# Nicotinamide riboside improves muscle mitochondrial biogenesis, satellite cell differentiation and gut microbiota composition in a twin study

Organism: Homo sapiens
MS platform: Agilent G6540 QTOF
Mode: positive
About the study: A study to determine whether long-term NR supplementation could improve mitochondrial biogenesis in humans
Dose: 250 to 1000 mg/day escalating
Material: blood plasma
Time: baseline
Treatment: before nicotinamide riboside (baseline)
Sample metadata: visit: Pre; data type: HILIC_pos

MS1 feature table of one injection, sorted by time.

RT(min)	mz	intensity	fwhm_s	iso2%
4.83	1508.679	4.6e2	6	-
4.83	1560.696	3.9e2	4	-
4.84	360.323	8.4e2	15	-
4.84	1032.771	7.9e2	6	-
4.84	1100.754	7.5e2	9	-
4.84	255.098	6.7e2	2	-
4.84	156.113	5.4e2	6	-
4.84	227.175	5.0e2	3	-
4.84	744.849	4.9e2	9	-
4.84	658.506	4.9e2	10	-
4.84	628.498	4.4e2	8	-
4.84	1084.787	4.4e2	7	-
4.84	90.935	4.0e2	12	-
4.84	1466.701	3.9e2	4	-
4.84	1034.766	3.8e2	6	-
4.85	608.875	1.3e3	10	-
4.85	692.832	9.5e2	12	-
4.85	1372.705	5.9e2	4	-
4.85	1016.802	5.4e2	9	-
4.85	948.813	4.5e2	8	-
4.85	1304.729	4.2e2	4	-
4.85	339.342	4.1e2	4	-
4.85	1424.722	3.9e2	4	-
4.87	224.128	1.6e3	10	-
4.87	161.128	1.5e3	6	-
4.87	126.103	1.2e3	4	-
4.87	828.807	1.1e3	11	-
4.87	243.288	6.1e2	6	-
4.87	457.350	6.0e2	4	-
4.87	1236.728	5.4e2	7	-
4.87	676.864	5.0e2	11	-
4.87	685.432	4.8e2	15	-
4.87	409.373	4.2e2	10	-
4.87	472.903	4.2e2	9	-
4.87	559.519	4.2e2	11	-
4.87	1440.690	4.0e2	4	-
4.88	483.406	8.2e2	16	-
4.88	513.418	5.2e2	9	-
4.88	1126.768	4.5e2	7	-
4.88	109.076	4.1e2	15	-
4.88	898.793	4.1e2	8	-
4.89	465.971	9.1e2	2	-
4.89	601.946	8.4e2	2	-
4.89	333.298	5.1e2	27	-
4.89	208.134	4.6e2	10	-
4.89	114.056	4.2e2	4	-
4.90	194.023	1.8e3	2	-
4.90	329.997	1.8e3	3	-
4.90	133.032	1.5e3	2	-
4.90	104.053	7.4e2	4	-
4.90	230.160	7.1e2	9	-
4.90	873.895	5.8e2	3	-
4.90	145.077	4.2e2	5	-
4.91	144.102	1.6e3	7	-
4.91	540.887	8.5e2	11	-
4.92	394.352	2.1e3	143	-
4.93	526.431	1.8e3	125	-
4.93	132.102	1.5e3	14	-
4.93	103.955	1.4e3	15	-
4.93	352.897	1.1e3	11	-
4.93	624.846	1.1e3	12	-
4.93	760.821	9.9e2	12	-
4.93	284.912	7.5e2	9	-
4.93	896.795	7.3e2	10	-
4.93	694.836	6.0e2	9	-
4.95	218.920	6.6e2	10	-
4.95	251.184	6.5e2	18	-
4.95	663.453	6.4e2	16	-
4.95	351.327	4.1e2	5	-
4.95	422.880	3.9e2	12	-
4.96	146.980	2.4e3	14	-
4.96	216.922	1.8e3	10	-
4.96	420.884	1.1e3	10	-
4.96	284.295	1.0e3	31	-
4.96	556.859	9.9e2	11	-
4.96	435.320	5.8e2	7	-
4.96	537.539	3.9e2	9	-
4.97	571.459	8.0e2	18	-
4.97	469.391	5.2e2	15	-
4.97	450.318	4.6e2	16	-
4.98	125.032	6.1e2	19	-
4.98	223.156	5.2e2	4	-
4.98	453.397	5.0e2	54	-
4.98	414.270	4.8e2	13	-
4.99	250.178	1.1e3	8	-
4.99	540.446	1.0e3	23	-
4.99	488.871	9.9e2	10	-
4.99	364.341	9.3e2	6	-
4.99	129.103	7.4e2	21	-
4.99	483.410	7.4e2	10	-
4.99	225.129	4.8e2	9	-
4.99	311.256	4.2e2	10	-
4.99	354.894	4.1e2	9	-
5.00	570.457	1.5e3	52	-
5.00	512.415	1.2e3	21	-
5.00	144.063	4.6e2	9	-
5.00	201.109	4.3e2	5	-
5.01	424.363	1.4e3	29	-
5.01	413.266	1.3e3	14	-
5.01	308.295	7.4e2	10	-
